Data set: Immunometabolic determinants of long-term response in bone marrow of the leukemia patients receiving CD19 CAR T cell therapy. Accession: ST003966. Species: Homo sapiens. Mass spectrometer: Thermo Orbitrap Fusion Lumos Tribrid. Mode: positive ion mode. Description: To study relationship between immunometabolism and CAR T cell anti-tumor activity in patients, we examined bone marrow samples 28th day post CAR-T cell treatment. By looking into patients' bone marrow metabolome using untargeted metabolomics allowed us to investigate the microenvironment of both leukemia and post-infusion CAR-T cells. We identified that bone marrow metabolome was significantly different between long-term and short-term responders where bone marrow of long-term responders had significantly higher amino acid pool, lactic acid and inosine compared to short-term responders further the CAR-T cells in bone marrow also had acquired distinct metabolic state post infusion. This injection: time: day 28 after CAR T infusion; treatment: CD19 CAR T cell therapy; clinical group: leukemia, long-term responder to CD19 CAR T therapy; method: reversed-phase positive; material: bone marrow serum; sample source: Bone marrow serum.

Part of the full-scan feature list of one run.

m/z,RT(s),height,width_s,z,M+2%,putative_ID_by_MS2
1071.2409,484,2.3e7,2,-,-,
1079.3074,484,2.2e7,4,-,-,
1079.3694,484,2.0e7,2,-,-,
1015.8775,484,2.0e7,4,-,-,
1015.6415,484,1.9e7,3,-,-,
178.2878,484,1.9e7,4,-,-,
1224.1320,484,1.7e7,2,-,-,
1015.9950,484,1.6e7,2,-,-,
1008.3435,484,1.6e7,3,-,-,
1224.2746,484,1.5e7,3,-,-,
1008.0494,484,1.5e7,3,-,-,
1071.1783,484,1.5e7,3,-,-,
959.3848,484,1.4e7,5,-,-,
959.2729,484,1.4e7,3,-,-,
1071.3661,484,1.4e7,5,-,-,
1072.8658,484,1.4e7,3,-,-,
1142.7236,484,1.3e7,5,-,-,
1008.2269,484,1.3e7,3,-,-,
1225.9131,484,1.3e7,3,-,-,
1087.4356,484,1.2e7,3,-,-,
1232.9899,484,1.2e7,3,2,-,
959.2176,484,1.1e7,3,3,-,
1159.7310,484,1.1e7,2,-,-,
1225.9889,484,9.9e6,3,-,-,
1016.0562,484,9.9e6,2,-,-,
952.4930,484,9.3e6,2,-,-,
1438.8226,484,9.3e6,2,-,-,
1142.2557,484,8.8e6,3,3,-,
959.1046,484,8.6e6,3,3,-,
1023.1742,484,8.3e6,6,-,-,
1159.4632,484,8.1e6,3,3,-,
1427.9847,484,8.0e6,5,-,-,
946.5455,484,7.7e6,5,-,-,
1064.6744,484,7.7e6,3,-,-,
1073.0538,484,7.6e6,5,-,-,
1073.1178,484,7.5e6,5,-,-,
966.4427,484,7.4e6,3,-,-,
1242.4983,484,7.3e6,4,-,-,
959.1617,484,7.3e6,2,3,-,
1327.8351,484,7.1e6,6,-,-,
1007.8731,484,7.1e6,3,-,-,
952.3261,484,7.0e6,6,-,-,
953.8267,484,7.0e6,2,-,-,
1429.9841,484,7.0e6,5,-,-,
1009.7558,484,6.8e6,2,-,-,
1015.8188,485,2.3e7,3,-,-,
1078.9944,485,1.8e7,4,-,-,
1150.9246,485,1.8e7,3,3,-,
1233.2051,485,1.7e7,5,-,-,
1142.5235,485,1.6e7,3,-,-,
1135.8516,485,1.4e7,2,-,-,
1008.1672,485,1.3e7,3,-,-,
1008.4037,485,1.3e7,4,-,-,
178.2903,485,1.2e7,7,-,-,
1144.2576,485,1.1e7,3,-,-,
1135.7195,485,1.1e7,2,-,-,
1071.5558,485,1.0e7,4,-,-,
1009.8172,485,9.8e6,5,-,-,
1086.9964,485,9.0e6,3,-,-,
1064.7370,485,8.8e6,2,-,-,
1016.1714,485,8.7e6,2,-,-,
1438.4867,485,8.6e6,3,-,-,
1233.6357,485,8.5e6,5,-,-,
1079.4943,485,8.3e6,3,-,-,
1079.5572,485,7.8e6,8,1,-,
1135.9853,485,7.4e6,5,-,-,
959.6632,485,7.2e6,3,-,-,
946.6555,485,7.1e6,2,-,-,
1438.3200,485,6.7e6,3,3,-,
1064.8014,485,1.3e7,2,-,-,
1064.8627,485,1.2e7,3,-,-,
1224.0600,485,1.1e7,5,-,-,
1064.9252,485,1.1e7,5,-,-,
1144.3240,485,9.4e6,3,-,-,
1072.8029,485,8.9e6,4,-,-,
1070.9883,485,8.8e6,5,2,-,
1071.3054,485,8.7e6,3,-,-,
1008.5824,485,8.1e6,3,-,-,
1216.8435,485,7.7e6,3,-,-,
1007.9905,485,7.6e6,3,-,-,
1071.4279,485,7.3e6,4,-,-,
1310.2906,485,6.7e6,3,-,-,
1144.1897,486,7.2e6,5,-,-,
1072.9919,486,7.1e6,6,-,-,
480.3322,489,1.6e7,2,-,-,
560.2891,489,8.7e6,3,-,-,
430.3165,491,1.9e7,2,-,-,CAR 16:1;O2; C23H43NO6 [M+H]+
274.2741,499,1.4e7,2,-,-,
456.3323,503,1.3e7,2,1,-,CAR 18:2;O2; C25H45NO6 [M+H]+
439.1885,503,1.2e8,3,2,-,
351.1723,503,1.0e8,2,2,-,
877.3693,503,2.8e7,2,1,14,
342.1670,503,1.8e7,2,2,-,
583.2550,511,1.8e7,2,1,-,
436.3057,512,3.2e7,2,1,-,
516.2624,512,8.1e6,2,1,-,C25H42NO8S+
458.3477,513,2.6e7,2,1,-,CAR 18:1;O2; C25H47NO6 [M+H]+
344.2795,513,1.1e7,2,-,-,
303.1206,518,2.7e7,2,1,-,
617.1892,518,1.4e7,2,-,-,
618.1887,518,1.2e7,2,1,23,
614.1811,518,1.1e7,3,-,-,
615.1863,518,8.6e6,2,1,-,
599.2165,518,8.5e6,2,1,-,
263.1278,518,2.7e7,3,1,-,C15H19O4+
281.1383,518,2.4e7,3,1,-,
496.3399,518,1.8e7,60,1,-,LPC 16:0; C24H50NO7P [M+H]+
522.3554,518,9.6e6,66,-,-,LPC 18:1; C26H52NO7P [M+H]+
512.3345,519,1.3e7,4,1,5,
444.3320,519,7.3e6,3,1,-,CAR 17:1;O2; C24H45NO6 [M+H]+
228.1960,519,9.9e6,4,1,-,C13H26NO2+
593.3333,524,1.5e7,3,1,-,
370.2951,524,9.7e6,2,1,-,CAR 14:1; C21H39NO4 [M+H]+
158.1540,524,8.9e6,3,-,-,C9H20NO+
351.1723,526,3.3e8,2,2,-,
701.3371,526,9.9e7,2,1,10,C37H43F2N8O4+
342.1670,526,2.3e7,2,2,-,
723.3191,526,1.5e7,2,1,-,
414.3005,530,1.1e7,2,1,-,C26H40NO3+
444.2230,530,8.8e6,3,1,-,
286.1439,540,1.0e7,2,1,-,Piperine; C17H19NO3 [M+H]+
376.2594,542,1.1e8,3,1,3,C21H34N3O3+
393.2862,542,2.7e7,3,1,-,
421.3175,542,1.2e7,3,1,-,
398.2414,542,9.4e6,3,1,-,
271.2421,543,7.0e6,3,1,-,
327.0083,543,7.5e6,3,1,98,
424.3423,549,2.6e7,2,1,-,C25H46NO4+
415.2119,554,5.2e7,2,1,4,
460.2696,554,1.5e7,3,1,4,C26H38NO6+
437.1937,554,1.4e7,2,1,4,
432.2383,554,1.4e7,2,1,6,
284.3313,558,2.1e7,2,1,-,C19H42N+
400.3423,558,3.2e7,2,1,-,C23H46NO4+
392.1005,561,6.8e6,2,-,-,
393.0988,561,6.8e6,2,-,-,
426.3581,563,3.7e7,3,1,4,C25H48NO4+
660.4894,565,6.8e6,7,1,9,
112.0179,570,7.6e6,5,-,-,
551.3955,571,6.7e6,7,2,-,
111.5191,572,6.9e6,24,1,-,
397.3102,572,1.0e7,3,1,-,C27H41O2+
762.5572,574,8.1e6,7,1,13,
507.3689,575,7.8e6,7,2,-,
112.0179,576,8.3e6,8,-,-,
718.5311,577,9.3e6,7,1,11,
624.4424,577,7.9e6,8,2,-,
485.3559,577,7.2e6,7,2,-,
602.4294,579,7.6e6,8,2,-,
580.4162,580,9.5e6,8,2,-,
674.5047,580,9.0e6,6,1,7,
463.3429,580,6.9e6,7,2,-,
558.4030,582,1.0e7,7,2,-,
675.4762,582,6.8e6,8,2,-,
536.3901,585,9.2e6,8,2,-,
653.4636,585,7.5e6,7,2,-,
820.5991,586,8.5e6,7,1,13,
518.3242,586,6.9e6,6,1,-,LPC 18:3; C26H48NO7P [M+H]+
140.9857,586,6.7e6,21,-,-,
112.0179,586,1.1e7,9,-,-,
514.3769,587,1.1e7,7,2,-,
631.4503,587,9.3e6,7,2,-,
468.3085,588,2.9e7,4,1,4,LPC 14:0; C22H46NO7P [M+H]+
526.2928,588,1.9e7,3,1,-,C27H45NO7P+
776.5730,588,8.5e6,7,1,-,
609.4371,590,9.2e6,8,2,-,
492.3638,590,8.0e6,7,2,-,
140.9857,590,6.8e6,4,-,-,
502.2930,591,2.9e7,3,1,5,
587.4241,591,9.2e6,8,2,-,
112.0179,592,1.4e7,8,-,-,
732.5477,592,7.8e6,7,1,13,
478.2928,593,5.4e7,3,1,5,
565.4108,594,1.1e7,7,2,-,
682.4842,594,8.1e6,7,2,-,
660.4712,595,8.7e6,7,2,-,
111.5191,597,1.4e7,5,-,-,
543.3978,597,1.0e7,7,2,-,
140.9857,597,9.6e6,13,-,-,
638.4581,598,9.3e6,7,2,-,
112.0185,599,1.2e7,4,-,-,
494.3242,599,4.5e7,5,1,-,
521.3846,599,7.6e6,8,2,-,
100.0111,600,4.0e7,31,-,-,
112.0179,600,1.3e7,3,-,-,
616.4449,600,8.7e6,8,2,-,
568.3398,603,1.8e7,3,1,9,LPC 22:6; C30H50NO7P [M+H]+
594.4321,603,9.4e6,7,2,-,
291.2533,604,6.2e7,3,1,1,
308.2799,604,3.1e7,3,1,-,C16H38NO4+
335.2794,604,5.2e7,3,1,2,
352.3059,604,3.7e7,3,1,3,C18H42NO5+
313.2353,604,2.4e7,3,1,-,
357.2613,604,1.6e7,3,1,-,
112.0179,604,1.4e7,6,-,-,
380.3371,604,1.3e7,3,1,-,
336.3110,604,1.3e7,3,1,-,
572.4187,607,7.0e6,8,2,-,
368.4250,607,2.7e7,2,1,-,C25H54N+
521.3431,607,7.2e6,4,1,-,
111.5191,608,1.6e7,11,-,-,
544.3398,609,4.6e7,4,1,6,LPC 20:4; C28H50NO7P [M+H]+
100.5099,610,1.4e7,45,-,-,
112.0186,610,1.3e7,2,-,-,
305.2689,611,1.2e7,5,1,-,
116.9619,611,7.3e6,8,-,-,
322.2953,612,8.4e6,5,1,-,
157.9885,612,7.1e6,79,-,-,
454.2930,612,2.3e7,3,1,4,LPE 16:0; C21H44NO7P [M+H]+
112.0179,612,1.5e7,3,-,-,
140.9857,612,1.1e7,12,-,-,
399.3259,614,7.7e6,3,1,-,C27H43O2+
703.5744,616,8.9e6,90,-,-,
289.1330,617,1.2e7,7,2,-,
520.3397,617,2.9e8,5,1,5,LPC 18:2; C26H50NO7P [M+H]+
288.6337,617,1.2e7,6,-,-,
542.3217,617,1.1e7,5,1,-,
482.3240,618,7.0e6,6,1,-,
111.0202,618,4.2e7,72,-,-,
112.0179,620,1.6e7,7,-,-,
116.9619,621,6.8e6,7,-,-,
480.3085,621,1.9e7,3,1,-,LPE 18:1; C23H46NO7P [M+H]+
575.2557,622,1.1e7,3,1,-,
786.5991,622,6.8e6,86,-,-,PC 36:2; C44H84NO8P [M+H]+
111.5191,623,1.9e7,3,-,-,
100.5099,623,1.5e7,39,-,-,
116.9619,623,6.8e6,6,-,-,
808.5827,625,1.6e7,78,1,14,
756.5536,625,1.1e7,87,-,-,PC 34:3; C42H78NO8P [M+H]+
524.3710,626,8.9e7,15,1,5,LPC 18:0; C26H54NO7P [M+H]+
782.5690,626,8.4e7,78,1,-,
760.5808,626,1.2e7,82,-,-,
140.9857,626,1.3e7,49,-,-,
100.0111,627,5.1e7,62,1,-,
112.0179,627,1.4e7,3,-,-,
111.5191,628,2.0e7,7,-,-,
806.5688,630,3.1e7,69,1,-,PC 38:6; C46H80NO8P [M+H]+
112.0178,630,1.5e7,2,-,-,
144.9821,634,7.0e6,28,-,-,
111.5191,636,2.0e7,4,-,-,
112.0179,638,1.5e7,13,-,-,
758.5690,638,4.9e7,86,1,-,PC 34:2; C42H80NO8P [M+H]+
111.5191,640,1.9e7,13,-,-,
269.0995,642,5.0e7,3,1,4,
335.1516,642,7.3e6,3,-,-,
784.5797,644,1.7e7,72,-,-,
546.3553,644,1.3e7,11,1,6,C26H54NNaO7P+
112.0179,649,1.5e7,23,-,-,
637.3055,650,1.9e7,2,1,7,
682.3631,650,9.0e6,2,1,-,
496.3399,656,2.1e7,17,1,5,LPC 16:0; C24H50NO7P [M+H]+
144.9822,656,7.5e6,24,-,-,
124.0869,658,1.3e7,9,-,-,C6H10N3+
269.2264,659,1.1e7,3,-,-,
235.1325,659,9.9e6,3,-,-,
235.6317,660,7.7e6,3,-,-,
359.7437,660,7.1e6,3,-,-,
100.5100,661,1.2e7,5,-,-,
804.5512,662,2.8e7,2,1,-,
780.5519,662,2.6e7,2,1,-,C42H80NNaO8P+
337.1672,662,2.0e7,3,-,-,
185.9835,662,1.7e7,56,-,-,
518.3219,662,1.1e7,2,1,-,
144.9568,662,7.9e6,14,-,-,
828.5511,662,7.4e6,2,1,-,
339.1627,662,7.0e6,3,1,19,
256.2635,663,1.1e7,3,1,-,
532.2516,665,4.5e7,3,1,6,
190.9988,665,1.2e7,5,1,-,
359.7436,666,6.5e7,3,2,-,
524.8825,666,3.8e7,2,2,-,
359.2443,666,3.0e7,4,-,-,
353.2664,666,2.7e7,2,1,-,
235.1324,666,1.8e7,5,-,-,
313.2740,666,1.6e7,2,1,-,C19H37O3+
235.6317,666,1.4e7,5,2,-,
524.3834,666,1.2e7,2,-,-,
331.2845,666,8.3e6,2,-,-,
554.1758,670,1.4e7,3,1,32,
371.1012,670,1.1e7,3,1,21,
385.7595,671,1.2e7,3,2,-,
385.2598,671,9.3e6,3,-,-,
563.9059,671,7.2e6,2,2,-,
355.0700,671,6.7e6,3,1,-,
532.2517,673,7.7e7,3,1,6,
111.0202,674,3.7e7,39,-,-,
139.9879,674,2.9e7,113,1,36,
112.0179,674,1.6e7,11,-,-,
100.5099,674,1.4e7,11,-,-,
140.9857,674,1.2e7,16,1,13,
521.4201,674,9.7e6,3,1,-,C32H57O5+
184.9856,675,1.3e7,32,-,-,
112.0179,679,1.3e7,8,-,-,
124.0869,682,2.6e7,2,-,-,C6H10N3+
563.4283,682,2.3e7,3,1,-,
100.5099,683,1.0e7,8,-,-,
550.6287,684,1.9e7,3,1,10,
455.3344,686,1.2e7,2,1,-,
563.4281,687,1.8e7,3,1,8,
804.5510,687,1.7e7,3,1,-,
781.5551,687,7.5e6,4,-,-,
380.2094,687,7.2e6,4,1,40,
615.4596,687,9.9e6,7,1,-,
100.5099,690,8.5e6,6,-,-,
585.2704,696,3.9e7,3,1,7,
299.1393,696,2.2e7,3,1,-,
584.2628,696,1.5e7,3,-,-,
381.2976,699,2.7e7,3,1,-,
341.3050,699,1.4e7,2,1,-,C21H41O3+
387.7753,699,1.1e7,4,2,-,
359.3157,699,1.0e7,2,1,-,MG 18:0; C21H42O4 [M+H]+
566.9296,699,9.6e6,4,2,-,
628.1950,701,1.9e7,3,1,41,
617.4751,706,8.0e6,16,-,-,
122.0964,709,7.6e6,8,-,-,C8H12N+
122.0964,711,7.1e6,6,-,-,C8H12N+
144.9821,722,1.3e7,81,1,47,
619.4907,725,1.2e7,12,1,9,C36H68NaO6+
122.0964,727,7.9e6,15,-,-,C8H12N+
111.0202,732,6.8e6,3,-,-,
124.0869,734,4.5e7,2,1,-,C6H10N3+
680.4802,734,1.0e7,8,1,-,
663.4540,735,7.2e7,9,1,10,
122.0964,735,7.7e6,5,-,-,C8H12N+
708.5116,735,6.9e7,10,1,13,
702.2137,735,1.3e7,3,1,51,
122.0964,742,7.5e6,8,-,-,C8H12N+
338.3419,743,2.4e7,4,1,4,C22H44NO+
122.0964,745,7.3e6,9,-,-,C8H12N+
537.5354,756,8.0e6,8,1,9,
122.0964,756,6.7e6,3,-,-,C8H12N+
369.3516,762,9.5e6,11,-,-,C27H45+
619.4909,763,7.1e6,7,1,10,
122.0964,775,1.0e7,6,1,-,C8H12N+
247.1667,776,9.8e6,9,1,-,
782.5693,777,3.0e7,13,-,-,
806.5684,777,8.1e6,13,1,-,C46H81NO8P+
780.5521,777,6.8e6,10,1,-,C42H80NNaO8P+
100.5106,779,1.9e8,2,-,-,
125.9721,779,1.6e7,2,-,-,
145.9804,779,1.1e7,2,-,-,
131.5334,779,1.0e7,2,-,-,
118.9671,779,8.8e6,2,-,-,
143.9808,779,4.6e7,4,-,-,
100.0133,779,3.8e7,5,-,-,
291.8900,779,3.6e7,5,-,-,
108.5175,779,8.3e6,5,-,-,
139.9879,780,8.8e8,5,1,39,
111.0202,780,5.8e8,6,1,6,
184.9856,780,4.6e8,5,1,39,
112.0183,780,2.4e8,2,-,-,
140.9956,780,1.3e8,5,1,39,
143.9589,780,1.1e8,4,1,38,
111.5217,780,5.6e7,6,-,-,
116.9718,780,3.5e7,4,-,-,
165.9909,780,3.1e7,6,1,-,
161.9695,780,2.9e7,4,-,-,
188.9785,780,2.5e7,4,-,-,
125.9722,780,2.2e7,3,-,-,
156.9906,780,1.9e7,7,-,-,
100.9566,780,1.7e7,3,-,-,
101.0115,780,1.6e7,6,-,-,
335.9098,780,1.5e7,6,1,-,
163.9650,780,1.2e7,5,-,-,
332.9163,780,1.2e7,5,-,-,
114.0164,780,1.1e7,4,-,-,
102.5085,780,1.1e7,5,-,-,
295.8820,780,1.1e7,4,-,-,
112.5173,780,7.0e6,3,-,-,
100.5098,781,2.9e8,5,-,-,
111.5191,781,1.9e8,7,1,2,
292.8878,781,1.0e8,6,-,-,
115.9640,781,5.7e7,5,1,40,
101.5086,781,4.3e7,5,-,-,
294.8832,781,3.8e7,5,-,-,
207.0175,781,3.0e7,6,1,36,
310.8983,781,1.7e7,6,-,-,
101.0099,781,1.1e7,6,-,-,
412.8236,781,8.1e6,5,-,-,
413.8215,781,7.6e6,5,-,-,
138.9801,781,6.9e6,5,-,-,
100.0112,781,5.7e8,6,-,-,
112.0178,781,2.3e8,6,-,-,
140.9857,781,2.3e8,7,1,22,
144.9568,781,1.4e8,7,1,-,
116.9619,781,1.1e8,6,1,12,
293.8856,781,9.3e7,6,-,-,
157.9885,781,6.2e7,7,1,-,
333.9142,781,4.4e7,6,-,-,
100.9669,781,2.9e7,5,-,-,
166.9888,781,2.1e7,6,1,-,
162.9674,781,2.1e7,6,-,-,
208.0154,781,1.4e7,8,-,-,
158.9860,781,6.8e6,8,-,-,
185.9835,782,2.0e8,7,1,-,
334.9120,782,1.5e8,6,-,-,
311.8961,782,3.2e7,6,-,-,
264.1595,783,7.1e7,7,1,-,C15H22NO3+
101.5092,784,1.4e7,3,-,-,
100.0115,785,2.6e8,2,-,-,
